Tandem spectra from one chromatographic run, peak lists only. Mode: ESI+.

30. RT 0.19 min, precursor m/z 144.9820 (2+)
#mass/charge, abundance
50.8543, 4
57.2985, 3
62.9299, 51
66.0252, 3
70.5083, 3
77.9643, 9
77.9745, 19
77.9787, 7
77.9838, 7
77.9885, 5
77.9959, 17
78.0009, 7
78.0079, 10
78.0128, 4
93.7300, 4
94.1912, 3
101.4528, 3
109.0925, 3
109.1027, 4
109.1105, 4
121.8069, 5
121.8163, 5
121.8246, 5
121.8350, 15
121.8536, 21
121.8631, 14
121.8780, 14
121.8858, 7
121.9009, 5
121.9663, 100
127.2437, 3
127.2829, 4
144.9824, 28

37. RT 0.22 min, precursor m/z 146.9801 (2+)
#mass/charge, abundance
54.1719, 7
55.3226, 7
56.7999, 6
64.9280, 55
77.9486, 10
77.9594, 15
77.9711, 13
77.9768, 25
77.9815, 16
77.9872, 20
77.9922, 32
77.9957, 14
78.0004, 18
78.0049, 10
78.0084, 12
78.0131, 12
109.6272, 9
109.6351, 11
109.6440, 13
121.7810, 9
121.8013, 14
121.8224, 21
121.8352, 29
121.8438, 16
121.8539, 35
121.8647, 35
121.8712, 16
121.8811, 21
121.8897, 8
121.8956, 9
123.9645, 100
146.9802, 14

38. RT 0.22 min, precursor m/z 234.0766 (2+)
#mass/charge, abundance
54.1645, 3
54.3564, 3
57.1819, 3
77.9419, 3
77.9535, 4
77.9648, 10
77.9752, 15
77.9863, 11
77.9921, 10
78.0004, 14
78.0047, 6
78.0132, 3
93.7316, 3
109.2709, 5
109.2786, 5
112.0735, 23
121.7893, 4
121.8114, 7
121.8334, 17
121.8540, 18
121.8651, 11
121.8814, 11
121.8981, 5
127.4501, 3
144.9929, 100
163.0028, 6
180.6411, 4
186.0180, 4
192.9180, 3
195.4355, 3
215.4511, 5
216.5709, 3
220.6741, 3
234.0769, 95

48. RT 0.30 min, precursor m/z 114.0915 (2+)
#mass/charge, abundance
54.1424, 3
54.1487, 4
69.0703, 13
77.9272, 3
77.9604, 4
77.9644, 5
77.9697, 5
77.9752, 15
77.9853, 11
77.9931, 7
77.9983, 13
78.0107, 6
79.0547, 9
93.7285, 4
94.8127, 3
94.8198, 3
95.1777, 3
95.2335, 3
96.0812, 6
97.0655, 4
109.3766, 4
109.3855, 3
112.5802, 3
114.0916, 100
121.7860, 4
121.8068, 5
121.8257, 12
121.8455, 8
121.8569, 13
121.8621, 3
121.8660, 4
121.8711, 13
121.8872, 3
121.8961, 7
127.5768, 3
127.5880, 4

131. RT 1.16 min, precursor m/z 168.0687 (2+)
#mass/charge, abundance
53.3825, 5
54.1504, 5
54.2327, 4
58.0660, 9
59.4784, 4
77.9486, 5
77.9557, 5
77.9604, 10
77.9674, 8
77.9715, 19
77.9781, 9
77.9831, 18
77.9891, 10
77.9927, 9
77.9980, 23
78.0065, 8
99.5674, 5
101.8660, 5
109.5320, 7
109.5479, 5
121.8038, 12
121.8261, 23
121.8396, 8
121.8489, 31
121.8600, 10
121.8779, 22
121.8948, 8
123.0113, 14
147.2290, 5
157.6280, 4
168.0686, 100
181.0901, 5

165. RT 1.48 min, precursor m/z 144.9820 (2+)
#mass/charge, abundance
62.9298, 48
77.9584, 4
77.9631, 6
77.9679, 3
77.9731, 14
77.9825, 5
77.9878, 4
77.9900, 5
77.9947, 10
77.9997, 3
78.0027, 7
78.0071, 6
78.0147, 3
82.8455, 3
94.6651, 4
101.5472, 2
103.9557, 3
107.4578, 2
109.2041, 3
109.2116, 5
115.0749, 2
121.8093, 3
121.8198, 3
121.8288, 15
121.8475, 13
121.8585, 5
121.8621, 5
121.8657, 5
121.8733, 13
121.8866, 5
121.8958, 5
121.9120, 3
121.9216, 3
121.9664, 100
127.3814, 6
144.9821, 10

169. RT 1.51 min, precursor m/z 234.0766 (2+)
#mass/charge, abundance
59.2848, 1
77.9545, 2
77.9611, 4
77.9662, 2
77.9728, 7
77.9776, 3
77.9852, 5
77.9938, 7
77.9994, 3
78.0035, 3
78.0088, 5
78.0283, 2
109.7432, 1
109.7509, 4
109.7604, 2
112.0737, 24
121.8064, 3
121.8179, 2
121.8306, 8
121.8361, 2
121.8396, 4
121.8445, 2
121.8540, 7
121.8622, 2
121.8735, 9
121.8815, 3
121.8903, 2
121.8998, 2
133.3062, 1
144.9930, 98
163.0037, 5
181.4290, 2
214.0585, 4
216.6254, 1
218.8813, 1
234.0770, 100

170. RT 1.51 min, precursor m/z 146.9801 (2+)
#mass/charge, abundance
53.7764, 7
64.9280, 48
73.2315, 8
77.9600, 10
77.9647, 13
77.9715, 40
77.9836, 26
77.9927, 24
78.0019, 19
78.0074, 15
78.0269, 6
93.7287, 7
109.3899, 17
109.3977, 9
117.2336, 6
121.8051, 14
121.8156, 6
121.8284, 42
121.8372, 8
121.8418, 8
121.8522, 39
121.8716, 34
121.8874, 12
121.8976, 8
123.9645, 100
127.5968, 6
146.9805, 8
168.5699, 6

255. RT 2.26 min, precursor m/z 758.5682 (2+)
#mass/charge, abundance
56.0502, 1
60.0816, 4
71.0737, 7
86.0970, 23
98.9846, 11
104.1074, 2
125.0000, 20
184.0733, 100
758.5689, 38

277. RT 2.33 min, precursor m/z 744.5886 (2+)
#mass/charge, abundance
60.0816, 4
71.0737, 7
86.0970, 23
98.9847, 11
104.1074, 3
125.0000, 20
184.0733, 100
744.5884, 39

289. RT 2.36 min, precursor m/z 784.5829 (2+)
#mass/charge, abundance
56.0503, 1
60.0816, 4
71.0737, 7
86.0970, 24
98.9847, 11
104.1073, 2
125.0000, 21
184.0733, 100
185.0766, 1
784.5834, 39

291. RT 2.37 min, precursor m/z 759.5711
#mass/charge, abundance
56.0503, 1
60.0816, 4
71.0737, 7
86.0971, 24
87.1004, 3
98.9847, 13
104.1074, 2
125.0000, 21
126.0032, 1
184.0733, 100
185.0768, 13
759.5724, 41

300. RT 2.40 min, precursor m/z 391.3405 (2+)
#mass/charge, abundance
57.0344, 7
57.0708, 14
59.0499, 2
65.0394, 6
71.0863, 19
75.0448, 9
77.9748, 2
77.9814, 1
77.9880, 2
77.9970, 2
85.1019, 3
87.0448, 1
93.0339, 2
93.0552, 2
111.0444, 2
113.1328, 4
115.0758, 2
119.0703, 1
121.0287, 10
121.0398, 4
121.8313, 2
121.8437, 2
121.8560, 2
121.8740, 3
121.8926, 1
131.0703, 6
133.0862, 3
149.0235, 100
149.0809, 6
167.0340, 19
167.0915, 4
210.5634, 1
210.5885, 2
279.1603, 3
299.2956, 1
391.3418, 4

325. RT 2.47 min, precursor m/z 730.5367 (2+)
#mass/charge, abundance
56.0502, 1
60.0816, 3
71.0737, 6
77.9928, 1
86.0970, 22
98.9847, 10
104.1076, 2
125.0000, 18
184.0733, 100
210.5578, 1
730.5379, 41

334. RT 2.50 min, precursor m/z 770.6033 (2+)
#mass/charge, abundance
60.0815, 4
71.0737, 7
77.9716, 1
77.9942, 2
86.0970, 24
98.9847, 12
104.1074, 3
121.8228, 1
121.8483, 2
121.8660, 1
125.0000, 20
184.0733, 100
185.0769, 1
770.6037, 37

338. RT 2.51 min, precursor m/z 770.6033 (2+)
#mass/charge, abundance
60.0815, 4
71.0737, 7
77.9696, 1
77.9928, 2
86.0971, 24
98.9847, 11
104.1075, 2
121.8266, 2
121.8460, 2
121.8703, 2
125.0000, 20
184.0733, 100
185.0772, 1
770.6037, 46

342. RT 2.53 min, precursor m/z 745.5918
#mass/charge, abundance
56.0501, 1
60.0816, 4
71.0737, 6
77.9967, 1
86.0970, 22
87.1003, 3
98.9846, 11
104.1076, 3
121.8476, 1
125.0000, 19
126.0034, 1
184.0733, 100
185.0767, 14
604.5357, 1
745.5919, 43

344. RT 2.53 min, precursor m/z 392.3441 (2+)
#mass/charge, abundance
57.0343, 54
57.0707, 45
58.0377, 11
58.0741, 10
71.0862, 48
72.0895, 16
75.0448, 72
76.0480, 11
77.9613, 13
77.9695, 11
77.9749, 12
77.9837, 14
77.9954, 27
78.0061, 12
85.1019, 24
87.0448, 14
93.0553, 15
115.0759, 13
121.0289, 13
121.8043, 9
121.8311, 21
121.8477, 22
121.8698, 24
131.0705, 33
133.0857, 19
149.0233, 100
149.0809, 41
150.0265, 46
150.0846, 13
167.0335, 17
167.0920, 26
168.0373, 12
168.0942, 13
300.2969, 12
301.5220, 11
392.3441, 32

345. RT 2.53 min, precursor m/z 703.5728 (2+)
#mass/charge, abundance
60.0816, 3
71.0737, 6
77.9721, 2
77.9904, 1
77.9975, 1
78.0017, 1
86.0970, 20
98.9847, 10
104.1072, 3
121.8332, 1
121.8505, 2
121.8728, 2
124.9999, 19
184.0733, 100
487.3997, 1
703.5743, 35

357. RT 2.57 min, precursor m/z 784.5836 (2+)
#mass/charge, abundance
56.0503, 1
60.0816, 4
71.0737, 7
86.0971, 23
98.9847, 11
104.1074, 2
124.9999, 19
184.0733, 100
185.0769, 1
784.5839, 41

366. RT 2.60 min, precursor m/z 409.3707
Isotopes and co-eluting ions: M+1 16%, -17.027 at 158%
#mass/charge, abundance
68.9709, 14
75.0451, 20
77.9250, 20
77.9570, 32
77.9685, 54
77.9738, 26
77.9808, 33
77.9852, 18
77.9953, 73
78.0042, 51
78.0144, 15
103.8775, 14
121.8327, 34
121.8470, 100
121.8646, 61
121.8755, 37
121.8928, 37
127.9212, 20
231.8657, 15
355.3307, 26
392.3432, 89

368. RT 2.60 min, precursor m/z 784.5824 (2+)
#mass/charge, abundance
56.0503, 1
60.0816, 4
71.0737, 7
77.9943, 1
86.0970, 23
98.9846, 11
104.1075, 2
121.8470, 1
121.8694, 1
124.9999, 20
184.0733, 100
185.0764, 2
784.5833, 39

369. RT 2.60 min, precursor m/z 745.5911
#mass/charge, abundance
56.0502, 1
60.0816, 4
71.0737, 6
77.9710, 1
86.0970, 23
87.1003, 3
98.9846, 12
104.1075, 2
121.8467, 2
121.8702, 2
125.0000, 22
126.0035, 1
184.0733, 100
185.0768, 14
604.5342, 2
745.5919, 51

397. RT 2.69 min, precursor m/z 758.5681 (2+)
#mass/charge, abundance
56.0502, 1
60.0816, 3
71.0737, 6
86.0970, 23
98.9846, 10
104.1073, 2
125.0000, 19
184.0733, 100
758.5689, 39

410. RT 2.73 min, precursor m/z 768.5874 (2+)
#mass/charge, abundance
56.0503, 1
57.0707, 1
60.0816, 4
71.0737, 7
77.9719, 2
77.9829, 2
77.9970, 3
81.0705, 1
86.0971, 26
91.0547, 1
98.9847, 12
104.1076, 3
109.2696, 1
121.8271, 2
121.8395, 1
121.8487, 3
121.8659, 1
121.8761, 3
124.9999, 21
184.0733, 100
213.5958, 1
487.3979, 1
627.5332, 6
768.5879, 44

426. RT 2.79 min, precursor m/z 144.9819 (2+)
#mass/charge, abundance
50.8548, 4
50.8894, 4
54.1475, 5
54.1610, 4
62.9298, 50
77.9496, 7
77.9601, 12
77.9655, 5
77.9699, 15
77.9752, 7
77.9850, 9
77.9891, 11
77.9931, 15
77.9982, 6
78.0010, 8
78.0060, 9
80.5562, 4
87.2215, 5
93.7281, 5
97.1035, 5
110.1168, 4
110.1379, 5
110.1472, 7
110.1557, 6
121.8014, 9
121.8112, 6
121.8207, 9
121.8313, 19
121.8507, 29
121.8657, 10
121.8763, 17
121.8909, 8
121.9663, 100
144.9817, 7

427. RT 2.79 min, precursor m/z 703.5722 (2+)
#mass/charge, abundance
60.0815, 3
71.0737, 5
77.9627, 1
77.9723, 2
77.9826, 1
77.9959, 3
78.0076, 1
86.0970, 20
98.9846, 10
104.1073, 3
121.8261, 2
121.8457, 1
121.8565, 1
121.8706, 2
121.8951, 1
124.9998, 19
184.0732, 100
487.4281, 1
703.5742, 33

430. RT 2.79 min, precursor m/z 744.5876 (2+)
#mass/charge, abundance
56.0503, 1
60.0815, 4
71.0737, 6
77.9718, 1
86.0970, 24
98.9846, 11
104.1074, 2
121.8289, 1
121.8510, 1
124.9999, 19
184.0732, 100
603.5355, 1
744.5883, 44

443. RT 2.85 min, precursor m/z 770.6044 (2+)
#mass/charge, abundance
56.0502, 1
60.0816, 4
71.0737, 6
77.9743, 2
77.9834, 1
77.9957, 2
78.0070, 1
86.0970, 24
98.9847, 11
104.1076, 2
109.5256, 1
121.8317, 2
121.8510, 2
121.8727, 2
124.9999, 19
184.0733, 100
185.0763, 1
209.9753, 1
210.0006, 1
487.3989, 1
770.6036, 44

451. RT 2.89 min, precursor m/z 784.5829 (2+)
#mass/charge, abundance
60.0816, 4
71.0737, 6
77.9725, 1
77.9934, 1
86.0970, 23
98.9846, 11
104.1075, 3
121.8512, 2
121.8739, 1
125.0000, 20
184.0733, 100
211.5199, 1
784.5837, 43

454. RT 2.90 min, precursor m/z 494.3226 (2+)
#mass/charge, abundance
55.0549, 2
56.0502, 2
60.0816, 8
60.0848, 1
69.0706, 1
71.0736, 9
77.9489, 1
77.9611, 3
77.9725, 6
77.9849, 3
77.9940, 5
77.9992, 2
78.0040, 2
80.1091, 1
86.0970, 29
93.7282, 1
98.9846, 10
104.1074, 56
109.0888, 1
109.0993, 2
109.1078, 1
121.8083, 2
121.8219, 2
121.8327, 4
121.8448, 4
121.8562, 3
121.8742, 5
121.8927, 2
125.0000, 17
180.3322, 1
184.0733, 87
211.4667, 3
311.2581, 3
476.3151, 6
487.4265, 3
494.3229, 100

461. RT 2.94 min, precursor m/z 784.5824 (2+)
#mass/charge, abundance
56.0502, 1
60.0815, 4
71.0737, 7
77.9730, 1
77.9844, 1
77.9941, 1
86.0970, 23
98.9846, 11
104.1076, 2
121.8465, 1
121.8587, 1
121.8765, 1
125.0000, 20
184.0733, 100
209.9962, 2
784.5836, 44

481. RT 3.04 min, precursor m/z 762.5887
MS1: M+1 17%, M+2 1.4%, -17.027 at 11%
#mass/charge, abundance
56.0502, 1
60.0816, 4
71.0737, 9
72.0770, 1
77.9625, 1
77.9726, 3
77.9821, 2
77.9874, 1
77.9950, 3
78.0073, 1
86.0970, 27
87.1003, 5
98.9847, 13
104.1075, 2
121.8307, 2
121.8499, 3
121.8746, 2
125.0000, 25
126.0032, 2
127.0040, 2
184.0733, 100
185.0768, 24
186.0779, 8
762.5916, 51

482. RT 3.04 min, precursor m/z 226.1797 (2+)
#mass/charge, abundance
55.0550, 18
57.0708, 8
67.0549, 7
69.0707, 11
77.9688, 8
77.9745, 16
77.9853, 11
77.9895, 6
77.9935, 17
77.9989, 8
78.0070, 11
79.0550, 7
81.0706, 27
83.0864, 20
93.0703, 7
95.0862, 17
97.0653, 10
97.1016, 12
107.0863, 12
111.0808, 8
121.1020, 9
121.8060, 9
121.8280, 24
121.8480, 24
121.8584, 16
121.8747, 21
121.8841, 7
121.8999, 6
124.1123, 6
163.1481, 37
173.1330, 11
180.1746, 63
181.1592, 11
198.1860, 14
214.0650, 11
226.1802, 100

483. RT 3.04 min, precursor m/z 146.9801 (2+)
#mass/charge, abundance
50.3160, 8
58.6853, 8
64.9279, 44
75.8608, 8
77.9291, 8
77.9591, 12
77.9635, 17
77.9748, 49
77.9810, 9
77.9857, 29
77.9936, 32
77.9994, 23
78.0072, 29
88.2451, 8
92.3338, 8
94.4295, 9
94.4542, 11
94.7387, 8
95.9459, 7
107.0177, 9
108.9465, 13
121.7991, 10
121.8076, 20
121.8284, 57
121.8510, 61
121.8602, 13
121.8774, 38
121.8937, 19
123.9646, 100
127.0766, 8
127.0894, 13
127.0993, 12
168.3311, 9

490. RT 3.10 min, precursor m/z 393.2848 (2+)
#mass/charge, abundance
54.1623, 2
57.0707, 12
71.1143, 1
75.0447, 2
77.9498, 1
77.9611, 3
77.9720, 8
77.9791, 2
77.9838, 6
77.9885, 3
77.9924, 5
77.9981, 5
78.0062, 4
78.0294, 2
110.2117, 2
110.2275, 2
110.2374, 3
110.2475, 2
121.8074, 2
121.8304, 6
121.8418, 2
121.8522, 7
121.8598, 2
121.8687, 8
121.8797, 3
121.8951, 2
125.0710, 2
128.5784, 2
149.0226, 2
216.6212, 2
222.6231, 2
301.0401, 1
357.1247, 2
357.1723, 2
376.2592, 100
393.2849, 2

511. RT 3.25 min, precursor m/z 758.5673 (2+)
#mass/charge, abundance
56.0503, 1
60.0816, 3
71.0736, 6
86.0970, 23
98.9846, 11
104.1074, 2
124.9999, 20
184.0732, 100
758.5687, 39

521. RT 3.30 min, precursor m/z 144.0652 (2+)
#mass/charge, abundance
54.1657, 3
68.0502, 20
69.0581, 5
70.0296, 4
70.0659, 89
77.9596, 9
77.9647, 5
77.9722, 20
77.9842, 12
77.9883, 7
77.9944, 17
78.0028, 12
78.0084, 7
78.0127, 4
80.0500, 24
82.0660, 5
91.2864, 4
98.0605, 100
109.9744, 5
109.9892, 3
109.9970, 5
110.0062, 6
110.0170, 5
121.8022, 6
121.8124, 7
121.8267, 21
121.8507, 20
121.8585, 9
121.8703, 17
121.8868, 9
121.8977, 5
121.9382, 3
127.5459, 3
144.0657, 42
149.2677, 3
152.8511, 3

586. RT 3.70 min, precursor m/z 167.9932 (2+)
#mass/charge, abundance
54.1499, 1
54.1633, 1
54.5495, 1
65.0393, 2
72.7511, 1
77.9505, 1
77.9634, 2
77.9711, 2
77.9768, 3
77.9841, 4
77.9946, 4
78.0047, 2
78.0098, 2
79.1591, 1
83.3886, 1
92.0501, 4
106.1223, 1
109.0111, 4
109.8258, 1
109.8987, 1
109.9267, 1
110.0187, 1
121.8120, 1
121.8269, 5
121.8379, 1
121.8518, 6
121.8732, 6
121.8927, 1
123.0110, 2
124.0222, 5
128.1945, 1
134.0056, 1
135.0137, 13
136.0223, 4
153.7713, 1
167.9936, 100

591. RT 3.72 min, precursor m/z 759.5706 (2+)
#mass/charge, abundance
56.0502, 1
60.0816, 4
71.0737, 7
77.9610, 1
77.9707, 2
77.9762, 1
77.9866, 1
77.9944, 2
78.0076, 1
86.0970, 25
87.1002, 3
98.9846, 13
104.1072, 2
121.8062, 1
121.8256, 2
121.8460, 2
121.8563, 1
121.8722, 3
124.9999, 21
126.0029, 2
184.0732, 100
185.0767, 13
487.3901, 1
759.5722, 40

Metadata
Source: Mus musculus
Instrument: Thermo Q Exactive HF hybrid Orbitrap
Treatment: DRP-104 (sirpiglenastat, DON pro-drug)
Material: cultured cells
Sample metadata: chromatography: HILIC; SeQuant ZIC- pHILIC (150 x 2.1mm, 5um)
Title: Targeting Pancreatic Cancer Metabolic Dependencies through Glutamine Antagonism.
